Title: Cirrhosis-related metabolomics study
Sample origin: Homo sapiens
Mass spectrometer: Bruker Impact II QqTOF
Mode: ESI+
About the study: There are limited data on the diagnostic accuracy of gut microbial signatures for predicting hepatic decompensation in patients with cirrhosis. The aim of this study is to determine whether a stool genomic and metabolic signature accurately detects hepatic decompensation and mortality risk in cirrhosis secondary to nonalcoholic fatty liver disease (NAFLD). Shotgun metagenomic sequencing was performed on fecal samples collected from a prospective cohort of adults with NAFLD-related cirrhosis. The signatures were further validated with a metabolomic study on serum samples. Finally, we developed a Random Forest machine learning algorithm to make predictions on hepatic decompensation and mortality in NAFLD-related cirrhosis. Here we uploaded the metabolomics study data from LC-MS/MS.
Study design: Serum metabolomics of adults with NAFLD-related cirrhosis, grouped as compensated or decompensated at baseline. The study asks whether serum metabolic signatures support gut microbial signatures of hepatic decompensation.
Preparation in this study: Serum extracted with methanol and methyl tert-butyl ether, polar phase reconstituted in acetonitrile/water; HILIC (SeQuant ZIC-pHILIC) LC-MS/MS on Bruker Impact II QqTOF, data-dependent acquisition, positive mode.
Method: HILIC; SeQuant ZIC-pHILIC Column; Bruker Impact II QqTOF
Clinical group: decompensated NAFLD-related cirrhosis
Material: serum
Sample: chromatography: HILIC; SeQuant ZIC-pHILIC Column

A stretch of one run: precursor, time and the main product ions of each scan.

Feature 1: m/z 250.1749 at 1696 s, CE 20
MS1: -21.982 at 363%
++++ (>60%)	250.178

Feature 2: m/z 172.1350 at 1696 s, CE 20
++++ (>60%)	109.100

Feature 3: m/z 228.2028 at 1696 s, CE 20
++++ (>60%)	95.085
+++ (25-60%)	67.054, 81.070, 83.086, 109.101
++ (5-25%)	69.070, 79.054, 85.064, 93.070, 97.065, 97.101, 119.085, 123.118, 133.101, 151.148, 175.150, 193.158

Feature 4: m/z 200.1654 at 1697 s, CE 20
++++ (>60%)	81.070, 95.086

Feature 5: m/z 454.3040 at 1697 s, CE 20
++++ (>60%)	337.272, 339.290
+++ (25-60%)	155.010, 263.236, 338.276, 417.239, 419.256
++ (5-25%)	340.293, 421.270

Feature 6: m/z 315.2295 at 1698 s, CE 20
++++ (>60%)	91.054
+++ (25-60%)	95.085, 315.232

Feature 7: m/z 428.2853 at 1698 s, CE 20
++++ (>60%)	313.273, 393.240
+++ (25-60%)	155.010
++ (5-25%)	239.237, 314.278

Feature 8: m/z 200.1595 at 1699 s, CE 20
++++ (>60%)	81.070, 95.085

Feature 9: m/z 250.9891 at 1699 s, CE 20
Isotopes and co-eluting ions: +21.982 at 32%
++++ (>60%)	241.987

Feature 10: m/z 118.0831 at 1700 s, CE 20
++++ (>60%)	118.086

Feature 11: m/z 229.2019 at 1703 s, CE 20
++++ (>60%)	81.069, 95.085, 109.101
+++ (25-60%)	67.054, 83.085, 175.147
++ (5-25%)	69.070, 97.101, 110.106, 123.116, 133.100

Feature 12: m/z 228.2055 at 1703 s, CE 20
++++ (>60%)	95.086
+++ (25-60%)	67.055, 69.070, 81.070, 83.085, 109.102
++ (5-25%)	97.102, 175.149, 193.158

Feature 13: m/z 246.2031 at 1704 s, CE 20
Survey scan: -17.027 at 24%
++++ (>60%)	246.206

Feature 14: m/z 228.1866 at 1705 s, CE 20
++++ (>60%)	95.086
+++ (25-60%)	67.054, 69.070, 81.070, 83.085, 109.101
++ (5-25%)	97.101, 119.086, 175.148, 193.158

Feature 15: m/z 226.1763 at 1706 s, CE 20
++++ (>60%)	95.085, 109.101
+++ (25-60%)	67.054, 69.070, 81.070, 83.086
++ (5-25%)	97.101, 175.147, 193.158

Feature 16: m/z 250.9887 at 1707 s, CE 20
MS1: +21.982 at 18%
++++ (>60%)	250.177

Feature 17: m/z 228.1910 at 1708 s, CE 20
++++ (>60%)	95.086
+++ (25-60%)	67.055, 81.070, 83.086, 109.102
++ (5-25%)	69.070, 85.064, 97.101, 175.147

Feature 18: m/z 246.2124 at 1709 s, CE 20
++++ (>60%)	88.077

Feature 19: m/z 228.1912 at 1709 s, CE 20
++++ (>60%)	95.085
+++ (25-60%)	67.054, 81.070, 83.086, 109.101
++ (5-25%)	69.069, 97.101, 123.115, 137.097, 151.150, 175.147, 211.169

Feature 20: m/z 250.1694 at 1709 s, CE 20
++++ (>60%)	223.975, 241.986

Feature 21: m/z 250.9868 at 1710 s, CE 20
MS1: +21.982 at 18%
++++ (>60%)	223.977, 241.987

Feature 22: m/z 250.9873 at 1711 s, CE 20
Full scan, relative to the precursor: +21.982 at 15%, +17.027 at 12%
++++ (>60%)	223.976, 241.988
+++ (25-60%)	196.965, 250.986

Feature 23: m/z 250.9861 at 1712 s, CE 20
++++ (>60%)	196.966, 223.977, 241.987
+++ (25-60%)	250.985

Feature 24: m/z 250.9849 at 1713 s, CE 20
++++ (>60%)	223.976, 241.987
+++ (25-60%)	196.964

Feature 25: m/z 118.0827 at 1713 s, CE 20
++++ (>60%)	72.081

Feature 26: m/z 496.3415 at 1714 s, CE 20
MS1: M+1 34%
++++ (>60%)	496.340
+++ (25-60%)	184.074

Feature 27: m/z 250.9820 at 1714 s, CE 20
++++ (>60%)	196.966, 223.975, 241.988

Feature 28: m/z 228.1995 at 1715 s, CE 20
++++ (>60%)	95.085
+++ (25-60%)	67.054, 81.070, 83.086, 109.101

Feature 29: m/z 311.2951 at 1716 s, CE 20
++++ (>60%)	91.054

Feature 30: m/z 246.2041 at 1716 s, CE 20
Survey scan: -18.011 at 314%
++++ (>60%)	246.206

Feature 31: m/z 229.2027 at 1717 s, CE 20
++++ (>60%)	81.070, 95.085
+++ (25-60%)	67.054, 69.069, 83.086, 97.100, 109.101

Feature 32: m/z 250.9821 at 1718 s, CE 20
++++ (>60%)	196.964, 223.976, 241.986

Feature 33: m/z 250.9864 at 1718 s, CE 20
++++ (>60%)	223.976, 241.988
+++ (25-60%)	196.965

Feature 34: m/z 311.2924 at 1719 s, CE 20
++++ (>60%)	91.054

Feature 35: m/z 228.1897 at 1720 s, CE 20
++++ (>60%)	95.085
+++ (25-60%)	81.070, 83.085, 109.101
++ (5-25%)	67.054, 175.147

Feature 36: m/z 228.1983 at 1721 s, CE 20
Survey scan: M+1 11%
++++ (>60%)	95.085
+++ (25-60%)	67.054, 81.069, 83.085, 97.102, 109.102
++ (5-25%)	69.071

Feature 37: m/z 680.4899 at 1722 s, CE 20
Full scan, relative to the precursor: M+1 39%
++++ (>60%)	663.452
+++ (25-60%)	664.455
++ (5-25%)	607.392

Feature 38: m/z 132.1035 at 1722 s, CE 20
++++ (>60%)	73.064
+++ (25-60%)	86.096

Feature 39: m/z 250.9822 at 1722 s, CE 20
++++ (>60%)	223.977, 241.986

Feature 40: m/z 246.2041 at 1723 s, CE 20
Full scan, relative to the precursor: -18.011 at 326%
++++ (>60%)	246.206

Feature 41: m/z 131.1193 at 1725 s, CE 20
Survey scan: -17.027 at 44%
++++ (>60%)	73.065, 86.097

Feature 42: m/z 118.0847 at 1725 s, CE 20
++++ (>60%)	72.080

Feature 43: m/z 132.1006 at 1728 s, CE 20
++++ (>60%)	73.065

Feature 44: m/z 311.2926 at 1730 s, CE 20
++++ (>60%)	91.054
+++ (25-60%)	295.167

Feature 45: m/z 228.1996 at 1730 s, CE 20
++++ (>60%)	95.085
+++ (25-60%)	81.070, 83.085, 109.102
++ (5-25%)	67.054, 175.147

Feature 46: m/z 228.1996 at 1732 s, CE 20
++++ (>60%)	95.086
+++ (25-60%)	67.054, 69.070, 81.070, 83.086, 109.102

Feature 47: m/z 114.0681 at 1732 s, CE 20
++++ (>60%)	114.066

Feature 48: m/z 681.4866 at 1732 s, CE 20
++++ (>60%)	663.458, 664.459
++ (5-25%)	607.401

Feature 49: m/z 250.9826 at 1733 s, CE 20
++++ (>60%)	223.975, 241.985
+++ (25-60%)	196.966

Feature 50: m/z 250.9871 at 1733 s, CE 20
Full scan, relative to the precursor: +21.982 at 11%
++++ (>60%)	196.965, 223.976, 241.985

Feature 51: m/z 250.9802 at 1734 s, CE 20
++++ (>60%)	196.964, 223.976, 241.987

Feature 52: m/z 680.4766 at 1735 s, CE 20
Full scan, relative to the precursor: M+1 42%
++++ (>60%)	663.453
+++ (25-60%)	664.457

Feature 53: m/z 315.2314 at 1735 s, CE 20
++++ (>60%)	91.054, 315.230

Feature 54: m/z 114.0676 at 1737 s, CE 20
++++ (>60%)	70.065

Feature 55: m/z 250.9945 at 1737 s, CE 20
++++ (>60%)	223.975, 241.988

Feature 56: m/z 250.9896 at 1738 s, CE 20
++++ (>60%)	196.965, 223.976, 241.986

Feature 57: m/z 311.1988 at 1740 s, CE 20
++++ (>60%)	91.054

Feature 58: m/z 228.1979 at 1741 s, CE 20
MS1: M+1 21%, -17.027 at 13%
++++ (>60%)	95.085
+++ (25-60%)	67.055, 81.070, 109.101

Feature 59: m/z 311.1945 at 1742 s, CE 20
++++ (>60%)	91.054
+++ (25-60%)	311.198

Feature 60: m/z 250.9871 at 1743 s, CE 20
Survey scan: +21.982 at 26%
++++ (>60%)	223.977, 241.989
+++ (25-60%)	196.965
